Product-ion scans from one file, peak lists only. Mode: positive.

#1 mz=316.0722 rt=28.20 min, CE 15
ms2 = {
    173.013: 6,
    217.003: 100,
    233.888: 9,
    251.899: 26,
    269.910: 12,
    274.903: 8,
    275.888: 7,
    292.836: 10,
    292.913: 11,
    293.897: 14
}

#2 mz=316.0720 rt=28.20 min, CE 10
ms2 = {
    217.003: 100,
    233.888: 10,
    251.899: 32,
    269.909: 14,
    275.887: 17,
    287.885: 11,
    292.836: 15,
    292.912: 12,
    293.898: 27,
    316.072: 28
}

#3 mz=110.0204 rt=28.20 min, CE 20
ms2 = {
    77.999: 27,
    87.005: 100,
    94.012: 7,
    100.012: 4,
    110.021: 6
}

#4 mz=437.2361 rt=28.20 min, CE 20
ms2 = {
    292.060: 2,
    385.778: 1,
    391.782: 3,
    414.773: 1,
    414.801: 1,
    437.236: 100
}

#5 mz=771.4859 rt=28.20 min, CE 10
ms2 = {
    771.486: 100
}

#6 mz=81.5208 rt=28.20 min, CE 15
ms2 = {
    56.965: 100,
    67.042: 10,
    79.018: 7
}

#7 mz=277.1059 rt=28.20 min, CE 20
ms2 = {
    173.870: 12,
    191.881: 20,
    207.054: 6,
    213.923: 6,
    214.897: 5,
    233.070: 16,
    235.870: 13,
    251.081: 5,
    253.881: 62,
    277.106: 100
}

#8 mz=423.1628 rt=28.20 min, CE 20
ms2 = {
    178.229: 3,
    239.149: 1,
    423.163: 100
}

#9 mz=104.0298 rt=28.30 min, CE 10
ms2 = {
    58.065: 32,
    59.961: 5,
    60.958: 100,
    72.009: 8,
    81.014: 37,
    82.014: 13,
    90.019: 23,
    92.040: 6,
    100.024: 23,
    102.021: 7
}

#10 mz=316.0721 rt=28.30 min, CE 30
ms2 = {
    173.014: 100,
    187.112: 19,
    188.115: 21,
    196.030: 43,
    217.003: 28,
    235.014: 21,
    241.914: 53,
    266.911: 23,
    269.894: 23,
    269.911: 38
}

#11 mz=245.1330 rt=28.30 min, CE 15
ms2 = {
    176.972: 31,
    181.097: 8,
    203.906: 9,
    203.962: 23,
    204.967: 28,
    221.870: 10,
    221.933: 8,
    221.973: 26,
    222.019: 15,
    245.133: 100
}

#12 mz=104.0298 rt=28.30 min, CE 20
ms2 = {
    58.065: 39,
    60.958: 100,
    72.009: 10,
    81.014: 38,
    81.032: 7,
    82.014: 15,
    90.019: 21,
    92.040: 12,
    100.024: 27,
    101.025: 7
}

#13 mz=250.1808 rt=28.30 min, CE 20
ms2 = {
    58.065: 12,
    185.928: 7,
    203.939: 5,
    208.913: 12,
    208.944: 24,
    224.928: 10,
    226.898: 7,
    226.923: 100,
    226.954: 20,
    227.926: 6
}

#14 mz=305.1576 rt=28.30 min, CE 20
ms2 = {
    114.066: 14,
    194.879: 11,
    220.906: 10,
    222.874: 10,
    238.869: 10,
    256.880: 100,
    261.886: 16,
    266.864: 14,
    279.895: 27,
    284.875: 91
}

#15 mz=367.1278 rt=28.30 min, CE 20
ms2 = {
    90.977: 10,
    220.935: 8,
    248.901: 4,
    294.803: 4,
    297.876: 4,
    315.886: 9,
    321.122: 100,
    325.870: 16,
    343.880: 28,
    367.132: 7
}

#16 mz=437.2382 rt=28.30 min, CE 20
ms2 = {
    79.038: 2,
    292.061: 3,
    355.760: 2,
    372.775: 2,
    373.771: 9,
    385.778: 2,
    391.782: 2,
    396.789: 2,
    403.079: 2,
    437.236: 100
}

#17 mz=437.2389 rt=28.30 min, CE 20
ms2 = {
    75.939: 1,
    125.937: 1,
    235.794: 1,
    285.882: 2,
    292.061: 2,
    348.889: 2,
    371.814: 1,
    373.772: 4,
    377.164: 1,
    437.237: 100
}

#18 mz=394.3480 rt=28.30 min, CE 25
ms2 = {
    201.865: 19,
    219.876: 11,
    242.892: 2,
    253.881: 4,
    326.850: 2,
    353.762: 6,
    353.834: 2,
    371.772: 15,
    389.784: 2,
    394.348: 100
}

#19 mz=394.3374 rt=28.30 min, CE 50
ms2 = {
    134.097: 100,
    156.010: 18,
    163.885: 34,
    172.005: 13,
    173.870: 31,
    191.880: 50,
    192.911: 11,
    201.865: 32,
    219.875: 21,
    323.261: 13
}

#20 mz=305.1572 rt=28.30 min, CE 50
ms2 = {
    55.933: 18,
    84.959: 100,
    180.887: 22,
    181.895: 29,
    198.898: 23,
    199.898: 17,
    203.904: 24,
    226.893: 22,
    227.894: 18,
    305.157: 67
}

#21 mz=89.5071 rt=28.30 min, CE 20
ms2 = {
    72.937: 23,
    74.998: 3,
    77.999: 3,
    87.004: 100
}

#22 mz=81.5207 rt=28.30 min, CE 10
ms2 = {
    54.034: 3,
    56.965: 80,
    61.007: 6,
    70.013: 49,
    79.018: 100
}

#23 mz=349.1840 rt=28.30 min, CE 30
ms2 = {
    349.184: 100
}

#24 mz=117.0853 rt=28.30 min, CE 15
ms2 = {
    75.936: 3,
    89.090: 1,
    93.946: 2,
    107.101: 1,
    111.957: 1,
    117.085: 100
}

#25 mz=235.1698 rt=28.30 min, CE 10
ms2 = {
    152.933: 3,
    170.943: 2,
    189.044: 6,
    193.930: 9,
    193.960: 8,
    207.054: 5,
    211.929: 5,
    211.941: 3,
    217.999: 4,
    235.170: 100
}

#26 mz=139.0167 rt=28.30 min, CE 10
ms2 = {
    56.965: 100,
    57.935: 5,
    88.004: 5,
    97.009: 4,
    97.991: 7,
    104.017: 5,
    113.963: 4,
    115.963: 10,
    116.971: 28,
    117.959: 4
}

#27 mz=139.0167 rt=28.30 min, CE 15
ms2 = {
    56.965: 100,
    57.935: 7,
    88.004: 5,
    95.012: 6,
    97.991: 7,
    104.017: 5,
    113.963: 4,
    115.963: 13,
    116.971: 30,
    117.959: 6
}

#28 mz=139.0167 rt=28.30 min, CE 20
ms2 = {
    56.965: 100,
    57.935: 7,
    88.004: 7,
    95.012: 6,
    97.991: 7,
    104.017: 5,
    113.963: 4,
    115.963: 16,
    116.971: 35,
    117.959: 7
}

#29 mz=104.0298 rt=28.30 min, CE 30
ms2 = {
    58.065: 34,
    60.958: 100,
    72.009: 7,
    81.014: 36,
    82.014: 16,
    90.019: 23,
    92.040: 8,
    100.024: 25,
    101.025: 7,
    102.021: 7
}

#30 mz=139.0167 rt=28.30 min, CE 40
ms2 = {
    56.965: 100,
    57.935: 10,
    88.004: 8,
    95.012: 6,
    97.009: 4,
    97.991: 5,
    113.963: 4,
    115.963: 16,
    116.971: 36,
    117.959: 8
}

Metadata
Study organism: Homo sapiens
Study: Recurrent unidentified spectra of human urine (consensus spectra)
